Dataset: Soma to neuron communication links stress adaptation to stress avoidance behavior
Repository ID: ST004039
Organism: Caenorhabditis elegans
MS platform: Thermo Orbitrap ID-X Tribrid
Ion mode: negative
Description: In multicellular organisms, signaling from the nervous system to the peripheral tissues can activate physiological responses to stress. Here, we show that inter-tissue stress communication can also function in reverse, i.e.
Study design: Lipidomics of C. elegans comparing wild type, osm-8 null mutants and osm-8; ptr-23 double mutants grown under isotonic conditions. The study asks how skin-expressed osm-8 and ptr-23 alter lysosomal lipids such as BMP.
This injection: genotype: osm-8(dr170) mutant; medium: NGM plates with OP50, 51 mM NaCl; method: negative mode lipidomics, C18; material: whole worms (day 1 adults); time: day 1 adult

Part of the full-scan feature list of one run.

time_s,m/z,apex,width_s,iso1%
780,299.0060,4.5e4,27,-
780,771.5176,4.1e4,8,-
780,842.5902,3.4e4,8,-
783,784.5110,1.9e5,8,42
783,256.1997,6.9e4,324,-
783,441.2853,6.1e4,29,-
783,411.2383,5.1e4,47,-
783,416.0216,4.8e4,62,-
783,477.3065,4.6e4,32,-
783,323.1498,4.6e4,35,-
783,866.5125,4.5e4,6,-
783,469.3532,4.4e4,23,-
783,353.3058,4.3e4,49,-
783,483.3324,3.7e4,40,-
784,517.2285,5.7e4,67,-
784,311.1135,5.2e4,343,-
784,274.1012,5.0e4,314,-
784,448.2266,4.8e4,84,-
784,295.1547,4.1e4,12,-
784,477.1973,3.9e4,122,-
784,437.2025,3.8e4,23,-
784,344.1792,3.5e4,23,-
784,302.1325,3.4e4,15,-
786,810.5257,2.2e5,11,56
786,413.2904,6.7e4,18,-
786,359.2436,6.3e4,49,-
786,1488.1011,6.3e4,8,95
786,499.2908,5.6e4,27,-
786,559.3486,5.3e4,38,-
786,371.1342,4.8e4,143,-
786,357.2643,4.8e4,21,-
786,446.2474,4.4e4,55,-
786,289.9982,4.2e4,46,-
786,471.3324,4.2e4,21,-
786,339.2174,4.2e4,40,-
786,432.9531,4.0e4,27,-
786,302.1689,3.8e4,11,-
786,533.3330,3.6e4,20,-
787,772.5487,2.0e5,11,67
787,900.5935,1.0e5,15,51
787,371.2800,8.1e4,75,-
787,563.2707,5.4e4,29,-
787,545.3327,5.3e4,62,-
787,427.3425,4.8e4,29,-
787,490.2735,4.7e4,27,-
787,469.2074,4.6e4,11,-
787,345.1187,4.1e4,107,-
787,453.3581,4.0e4,20,-
787,476.2580,3.9e4,52,-
787,416.2005,3.7e4,27,-
787,319.2125,3.7e4,12,-
787,372.1742,3.5e4,29,-
787,439.3061,3.5e4,29,-
789,471.2596,8.2e4,26,-
789,270.2518,4.8e4,21,-
789,573.3278,4.5e4,34,-
789,467.3739,4.4e4,34,-
789,297.0976,4.2e4,67,-
789,389.2541,3.8e4,26,-
789,439.3426,3.6e4,12,-
789,446.2111,3.6e4,12,-
789,439.2698,3.5e4,12,-
789,434.2473,3.5e4,17,-
790,301.2019,1.0e5,215,-
790,857.5524,6.5e4,15,-
790,267.1601,6.0e4,137,-
790,301.0928,5.2e4,324,-
790,821.5658,4.8e4,17,-
790,474.2424,4.8e4,18,-
790,443.3010,4.7e4,65,-
790,489.3065,4.0e4,18,-
790,281.1757,3.9e4,17,-
792,645.2950,1.0e5,17,58
792,314.0098,6.1e4,143,-
792,290.1325,5.4e4,164,-
792,455.3375,5.3e4,253,-
792,409.3319,4.8e4,62,-
792,461.3117,4.7e4,21,-
792,389.1450,4.6e4,85,-
792,479.2495,4.6e4,87,-
792,367.1758,4.5e4,37,-
792,427.2697,4.5e4,44,-
792,557.2601,3.6e4,12,-
793,705.3162,1.4e5,18,50
793,395.3163,6.9e4,26,-
793,906.6217,4.7e4,11,-
793,457.3167,4.2e4,47,-
793,409.2955,4.2e4,17,-
793,284.1219,4.1e4,26,-
793,445.1710,4.0e4,26,-
793,605.3176,3.6e4,49,-
795,718.3142,1.7e5,11,43
795,847.5805,9.0e4,15,54
795,820.5617,5.0e4,14,-
795,376.2054,4.1e4,14,-
797,433.1712,4.2e4,14,-
797,405.2490,3.9e4,41,-
798,685.5047,6.9e4,11,51
798,766.5382,4.7e4,15,-
798,273.9785,3.7e4,49,-
798,605.2811,3.5e4,12,-
800,724.5255,1.8e5,23,44
800,859.6507,1.1e5,8,55
800,1008.6115,6.7e4,18,65
800,425.2177,4.3e4,15,-
800,892.5280,3.9e4,6,-
800,323.1499,3.6e4,11,-
801,690.5074,2.1e5,9,47
801,513.2701,3.8e4,24,-
803,774.5645,6.2e4,8,-
803,579.3022,3.8e4,12,-
804,851.6483,1.9e5,9,71
804,487.3789,4.3e4,11,-
804,309.2798,4.0e4,37,-
804,551.3072,3.6e4,23,-
806,744.5547,1.1e5,14,40
806,619.4429,9.1e4,6,-
806,449.3609,3.8e4,6,-
806,408.1508,3.7e4,18,-
806,798.5261,3.6e4,12,-
807,762.5434,1.6e5,8,52
807,727.5275,1.2e5,9,-
807,849.5269,8.5e4,12,45
807,860.5409,5.8e4,8,-
807,299.0060,5.0e4,26,-
807,894.6222,3.9e4,11,-
807,718.5293,3.5e4,17,-
809,742.5387,1.2e5,9,-
809,852.6115,1.1e5,9,61
809,470.1876,3.9e4,23,-
809,436.1819,3.8e4,18,-
810,747.5540,1.1e5,9,36
810,337.2359,5.2e4,43,-
810,450.1975,4.1e4,23,-
810,498.2186,3.5e4,9,-
812,772.5489,2.0e5,11,54
812,868.6059,1.3e5,9,56
812,305.0230,6.6e4,27,-
812,674.5119,6.1e4,11,-
812,798.5645,5.2e4,6,-
812,387.0258,3.7e4,9,-
813,437.3057,7.3e4,8,-
813,782.5695,7.2e4,8,-
813,596.5257,6.0e4,6,-
813,736.5280,5.8e4,9,-
813,698.5123,4.7e4,12,-
815,317.9766,5.1e4,29,-
816,848.5412,1.1e5,8,-
816,810.5641,1.0e5,12,57
816,906.6217,8.0e4,9,64
816,884.5628,3.4e4,6,-
818,628.5524,7.4e4,6,-
819,710.3136,1.2e5,8,-
819,952.6246,5.8e4,9,-
819,858.5822,4.9e4,20,-
819,847.5804,4.4e4,6,-
819,673.5043,3.9e4,24,-
819,309.1343,3.5e4,15,-
819,332.1794,3.5e4,12,-
821,846.6127,1.6e5,18,-
822,626.5363,1.2e5,11,48
824,964.6247,1.4e5,11,66
825,726.5436,2.3e5,11,53
825,257.0665,3.5e4,14,-
827,830.5308,2.4e5,9,59
827,690.5074,1.6e5,9,44
829,836.5414,9.7e4,9,-
829,475.2908,7.4e4,122,-
829,357.2643,5.0e4,38,-
829,459.1867,3.9e4,40,-
830,353.1965,6.4e4,44,-
830,489.3066,5.2e4,9,-
830,387.2748,4.9e4,43,-
830,469.3531,4.3e4,79,-
830,409.2955,4.0e4,21,-
830,573.3278,4.0e4,8,-
830,617.3177,3.7e4,15,-
830,513.3066,3.5e4,24,-
832,298.2467,9.3e4,224,-
832,699.5198,8.4e4,12,-
832,425.3268,7.8e4,44,-
832,473.2024,6.4e4,85,-
832,441.2126,6.2e4,38,-
832,813.5280,6.1e4,11,74
832,443.3010,5.3e4,76,-
832,253.1807,4.8e4,44,-
832,543.3535,4.6e4,11,-
832,557.2963,4.5e4,35,-
832,499.3272,4.5e4,27,-
832,409.3318,4.5e4,26,-
832,295.1548,4.3e4,49,-
832,439.3789,4.3e4,14,-
832,393.1763,4.3e4,90,-
832,411.2384,4.2e4,12,-
832,565.2863,3.8e4,49,-
832,446.2109,3.7e4,12,-
832,587.3070,3.6e4,32,-
833,429.2490,1.1e5,44,-
833,374.1897,8.7e4,46,-
833,906.5440,7.3e4,9,-
